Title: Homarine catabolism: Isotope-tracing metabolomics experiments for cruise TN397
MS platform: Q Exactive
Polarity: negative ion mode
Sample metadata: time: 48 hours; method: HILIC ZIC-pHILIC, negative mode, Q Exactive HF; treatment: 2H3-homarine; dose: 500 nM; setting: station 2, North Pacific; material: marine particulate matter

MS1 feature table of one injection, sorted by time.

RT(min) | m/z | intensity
14.56 | 124.0792 | 3.6e5
14.57 | 407.8889 | 5.1e5
14.57 | 81.9519 | 4.3e5
14.59 | 226.9030 | 4.9e5
14.60 | 97.0294 | 5.7e5
14.60 | 87.0440 | 5.5e5
14.60 | 314.8753 | 3.9e5
14.62 | 315.8652 | 4.7e5
14.65 | 73.0283 | 4.6e5
14.66 | 213.0730 | 3.7e5
14.68 | 249.9766 | 4.7e5
14.68 | 93.0334 | 4.0e5
14.68 | 91.0210 | 3.1e5
14.70 | 96.8699 | 5.5e5
14.70 | 61.1154 | 4.3e5
14.70 | 97.9649 | 3.6e5
14.71 | 174.9368 | 6.0e5
14.71 | 101.0596 | 4.4e5
14.71 | 100.9591 | 3.4e5
14.74 | 232.8742 | 3.2e5
14.76 | 88.0029 | 5.3e5
14.76 | 91.0289 | 4.0e5
14.76 | 124.0786 | 2.1e5
14.77 | 121.0285 | 2.6e5
14.79 | 61.0362 | 2.7e5
14.79 | 76.9688 | 2.4e5
14.79 | 117.0183 | 1.8e5
14.85 | 138.9367 | 1.9e5
14.87 | 152.9168 | 5.5e5
14.87 | 96.7123 | 3.1e5
14.88 | 92.0494 | 1.5e5
14.91 | 96.8699 | 1.6e5
14.93 | 118.9410 | 3.8e5
14.93 | 215.0739 | 1.4e5
14.93 | 129.0911 | 1.4e5
14.95 | 157.0114 | 1.0e5
14.98 | 143.1069 | 2.0e5
14.98 | 61.0359 | 1.8e5
14.99 | 255.2332 | 1.6e5
14.99 | 254.8943 | 7.6e4
15.06 | 184.9756 | 2.0e5
15.06 | 166.0536 | 1.8e5
15.06 | 103.9978 | 6.4e4
15.07 | 91.0389 | 6.7e4
15.15 | 149.0460 | 1.0e5
15.15 | 119.0241 | 9.2e4
15.15 | 152.0458 | 8.1e4
15.15 | 108.0556 | 7.2e4
15.15 | 146.0351 | 6.9e4
15.15 | 127.0503 | 6.5e4
15.15 | 190.0729 | 6.0e4
15.17 | 132.0558 | 5.7e5
15.17 | 92.0243 | 4.9e5
15.17 | 68.0129 | 4.8e5
15.17 | 145.0511 | 4.1e5
15.17 | 81.0447 | 3.7e5
15.17 | 136.0507 | 3.6e5
15.17 | 82.0287 | 3.4e5
15.17 | 120.0557 | 3.2e5
15.17 | 122.0349 | 3.1e5
15.17 | 105.0447 | 3.0e5
15.17 | 148.0508 | 2.9e5
15.17 | 134.0350 | 2.7e5
15.17 | 131.0353 | 2.6e5
15.17 | 66.0085 | 2.5e5
15.17 | 163.0618 | 2.5e5
15.17 | 130.0400 | 2.5e5
15.17 | 124.0506 | 2.4e5
15.17 | 110.0349 | 2.4e5
15.17 | 121.0509 | 2.3e5
15.17 | 150.0665 | 2.3e5
15.17 | 111.0553 | 2.3e5
15.17 | 97.0396 | 2.2e5
15.17 | 95.0240 | 2.2e5
15.17 | 123.0554 | 2.1e5
15.17 | 108.0192 | 2.1e5
15.17 | 107.0240 | 2.0e5
15.17 | 118.0400 | 2.0e5
15.17 | 90.0087 | 1.9e5
15.17 | 133.0510 | 1.9e5
15.17 | 76.9868 | 1.8e5
15.17 | 65.9974 | 1.8e5
15.17 | 157.0512 | 1.6e5
15.17 | 175.0619 | 1.5e5
15.17 | 171.0669 | 1.5e5
15.17 | 138.0664 | 1.5e5
15.17 | 125.0347 | 1.3e5
15.17 | 147.0667 | 1.3e5
15.17 | 111.0189 | 1.2e5
15.17 | 137.0347 | 1.2e5
15.17 | 162.0666 | 1.2e5
15.17 | 121.0397 | 1.2e5
15.17 | 67.0289 | 1.1e5
15.17 | 177.0775 | 9.4e4
15.17 | 186.0779 | 9.2e4
15.17 | 89.0134 | 8.9e4
15.17 | 189.0777 | 8.8e4
15.17 | 113.0345 | 8.7e4
15.17 | 84.0192 | 8.1e4
15.17 | 160.0508 | 7.3e4
